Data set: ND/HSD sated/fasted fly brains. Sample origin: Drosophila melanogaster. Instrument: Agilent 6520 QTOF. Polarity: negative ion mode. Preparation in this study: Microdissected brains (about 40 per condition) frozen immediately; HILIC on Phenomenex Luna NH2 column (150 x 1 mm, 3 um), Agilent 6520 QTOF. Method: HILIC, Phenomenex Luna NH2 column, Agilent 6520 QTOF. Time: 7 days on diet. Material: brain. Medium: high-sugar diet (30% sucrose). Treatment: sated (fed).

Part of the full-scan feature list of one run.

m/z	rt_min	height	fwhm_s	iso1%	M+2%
467.144	4.07	2.3e3	13	32	-
409.403	4.09	3.0e3	17	31	-
353.201	4.11	2.3e4	16	20	9
309.174	4.12	3.1e4	16	18	-
395.389	4.12	1.9e4	22	30	7
397.226	4.12	1.3e4	17	20	10
323.190	4.12	7.2e3	16	16	-
441.252	4.12	6.0e3	19	27	12
367.217	4.12	5.7e3	14	-	-
719.489	4.12	5.0e3	18	47	-
354.203	4.12	4.6e3	17	-	-
411.241	4.12	4.2e3	15	22	13
455.267	4.12	2.7e3	16	29	-
339.199	4.24	2.7e4	18	24	8
381.373	4.24	4.9e3	17	29	-
279.163	4.26	1.0e4	20	16	-
393.373	4.26	7.9e3	18	31	-
265.147	4.27	1.9e5	17	14	6
439.112	4.27	5.5e3	17	23	23
743.528	4.31	3.6e3	4	-	-
741.525	4.31	2.4e3	43	-	-
367.358	4.34	7.0e4	19	27	4
325.184	4.36	1.7e5	19	19	7
743.539	4.37	3.5e3	41	-	-
303.199	4.41	9.2e3	22	-	-
499.148	4.41	7.3e3	20	32	24
353.342	4.44	4.3e3	19	29	-
304.203	4.46	2.2e3	18	-	-
183.011	4.47	5.5e3	30	-	-
311.168	4.54	1.6e5	19	20	6
339.326	4.54	6.0e4	20	25	3
485.132	4.54	9.6e3	19	37	21
471.116	4.69	5.2e3	20	32	20
297.152	4.71	7.1e4	19	18	7
275.168	4.71	2.2e4	23	17	8
312.298	4.71	4.9e3	23	-	-
232.923	4.71	2.7e3	75	-	-
323.170	4.72	2.5e3	22	-	-
311.294	4.77	2.0e4	23	-	-
449.132	4.81	3.4e3	25	31	-
130.087	4.86	6.9e3	40	7	-
309.279	4.86	2.9e3	23	20	-
208.934	4.87	2.1e3	43	-	-
309.157	4.96	3.3e3	25	28	-
297.278	4.97	5.1e3	31	26	-
380.253	5.04	4.3e3	23	-	-
365.264	5.04	3.1e3	17	-	-
283.264	5.07	6.5e5	22	19	2
381.246	5.07	2.5e3	27	32	-
379.251	5.09	1.6e4	24	-	-
377.235	5.12	5.6e3	24	-	-
281.249	5.22	2.3e5	24	20	-
321.211	5.24	5.7e3	22	-	-
269.248	5.29	2.8e4	27	22	-
862.552	5.32	2.6e4	33	43	15
375.219	5.37	2.8e3	28	-	-
279.233	5.39	1.7e5	26	-	-
267.232	5.42	5.0e3	30	27	-
280.236	5.44	3.2e4	27	-	-
255.233	5.49	5.0e5	24	17	2
859.534	5.49	1.7e5	33	45	-
351.220	5.49	1.1e4	28	24	17
881.516	5.49	3.2e3	38	55	-
277.217	5.51	5.6e4	24	20	-
879.500	5.51	2.8e3	42	58	-
224.056	5.51	2.5e3	28	-	-
857.519	5.54	1.4e5	34	47	-
835.532	5.54	2.0e4	36	42	-
855.503	5.61	3.8e4	34	48	-
297.244	5.61	2.3e3	36	-	-
253.217	5.64	1.7e5	28	18	-
833.518	5.66	4.2e4	34	48	-
241.217	5.66	1.7e4	33	-	-
853.487	5.67	6.5e3	32	55	-
349.205	5.71	3.9e3	31	24	-
831.502	5.72	2.2e4	33	47	-
248.972	5.72	4.7e3	69	-	-
293.179	5.74	8.3e3	32	20	-
829.487	5.76	5.3e3	32	47	-
807.502	5.81	1.4e4	35	48	24
242.220	5.81	3.3e3	30	-	-
805.487	5.92	7.6e3	35	-	-
342.112	5.92	2.7e3	70	-	-
309.204	5.97	4.5e3	36	-	-
377.085	5.99	1.3e4	54	15	42
401.129	5.99	2.9e3	136	-	-
227.202	6.01	9.8e5	34	14	1
806.490	6.01	3.8e3	36	-	-
323.189	6.02	2.4e4	33	-	-
341.108	6.02	1.8e4	101	-	-
363.091	6.02	2.2e3	49	-	-
324.192	6.07	5.2e3	35	-	-
225.186	6.19	1.1e4	39	17	-
179.056	6.19	6.3e3	77	-	-
728.558	6.19	3.3e3	164	55	28
779.471	6.21	2.3e3	31	-	-
740.522	6.24	2.3e3	139	-	-
447.133	6.27	2.9e3	39	-	-
213.185	6.37	2.9e3	43	-	-
164.071	6.62	3.2e3	41	17	-
114.056	6.71	1.4e4	41	-	-
175.042	6.71	1.3e4	483	-	-
203.082	6.71	2.9e3	31	-	-
247.044	6.72	2.1e3	80	-	-
343.259	6.87	3.0e3	40	27	-
199.170	6.94	2.5e4	33	15	2
185.154	7.46	2.2e3	24	-	-
232.923	7.47	4.3e3	141	-	-
213.964	7.77	2.2e3	12	-	-
339.228	7.79	3.2e3	16	-	-
171.139	7.89	1.1e4	14	12	-
247.043	8.17	2.3e3	25	-	-
157.123	8.31	4.8e4	11	10	-
207.012	8.46	5.2e3	11	-	-
1040.038	8.47	2.0e4	4	28	4
208.934	8.59	2.6e3	140	-	-
267.073	8.64	5.0e3	53	-	-
143.108	8.66	8.3e3	11	-	-
110.975	8.69	2.5e3	11	-	-
116.962	8.74	2.6e3	205	-	-
194.939	8.74	2.3e3	200	-	-
283.264	8.81	2.5e3	112	-	-
227.201	8.82	2.8e3	74	-	-
599.318	8.87	4.1e3	10	30	-
597.303	9.01	8.4e3	17	29	-
316.116	9.01	3.5e3	38	18	-
171.006	9.06	2.4e3	32	-	-
242.079	9.07	2.5e3	27	-	-
816.573	9.11	8.1e3	12	46	21
814.559	9.14	1.7e4	10	48	-
812.544	9.16	9.2e3	11	57	-
595.287	9.17	1.1e4	14	33	-
772.546	9.21	3.2e3	12	54	-
593.272	9.22	4.2e3	13	35	-
810.524	9.24	5.1e3	13	40	-
571.286	9.24	2.4e3	14	23	-
824.483	9.26	3.7e3	13	45	-
808.509	9.27	1.0e4	14	46	-
786.529	9.31	2.7e5	13	44	-
569.272	9.32	7.0e3	17	30	-
806.494	9.36	8.7e3	14	45	-
822.468	9.36	3.1e3	16	48	-
784.513	9.37	2.5e5	13	44	-
182.012	9.41	1.8e4	25	-	-
149.986	9.41	2.3e3	20	-	-
180.066	9.42	7.4e3	24	11	-
804.479	9.44	9.4e3	15	43	-
820.452	9.44	3.0e3	20	51	-
782.498	9.46	2.7e5	14	43	-
760.512	9.47	3.2e4	15	43	21
780.483	9.52	3.0e5	13	44	-
802.464	9.52	9.5e3	17	50	-
693.449	9.52	2.6e3	13	42	-
758.497	9.54	5.3e4	14	44	-
818.437	9.56	3.5e3	18	-	-
778.466	9.57	1.4e5	12	45	-
756.482	9.59	4.7e4	12	43	-
800.448	9.59	6.5e3	14	46	-
816.426	9.59	2.6e3	13	47	-
734.495	9.62	2.5e3	13	52	-
754.466	9.64	1.9e4	12	47	-
732.481	9.64	6.1e3	12	43	-
247.043	9.67	2.3e3	56	-	-
730.466	9.71	3.5e3	11	42	-
208.934	9.84	2.2e3	91	-	-
242.175	9.99	3.8e3	16	16	-
163.998	10.14	2.4e3	17	-	-
249.023	10.17	3.5e3	21	15	-
286.977	10.17	3.5e3	18	-	-
124.007	10.22	1.3e5	20	4	5
271.003	10.22	1.2e4	18	8	-
876.953	10.44	2.5e3	20	77	-
194.940	10.62	2.1e3	42	-	-
127.051	10.72	5.2e3	18	-	-
145.061	10.74	5.3e4	18	-	-
167.043	10.74	9.6e3	19	9	-
313.112	10.74	3.1e3	15	22	-
128.036	10.74	2.4e3	15	-	-
247.043	10.79	2.2e3	44	-	-
232.923	10.82	7.0e3	64	-	-
146.064	10.82	3.1e3	20	-	-
286.911	10.82	2.8e3	102	-	-
172.957	10.84	1.7e4	96	-	-
248.972	10.84	4.2e3	49	-	-
136.937	10.84	3.3e3	47	-	-
183.017	10.84	2.6e3	20	-	-
154.947	10.86	1.2e4	68	12	-
173.957	10.86	2.2e3	74	-	-
194.939	11.27	2.9e3	68	-	-
116.963	11.34	3.8e3	24	-	-
188.938	11.39	3.0e3	14	-	-
176.044	11.42	2.2e3	23	-	-
176.983	11.44	4.9e3	28	-	-
154.061	11.56	1.1e4	24	-	-
214.048	11.56	6.6e3	17	10	-
258.847	11.62	2.5e3	21	-	-
208.934	11.66	2.2e3	10	-	-
256.851	11.67	2.6e3	23	-	-
722.474	11.71	3.1e3	13	84	-
164.038	11.77	2.3e3	19	-	-
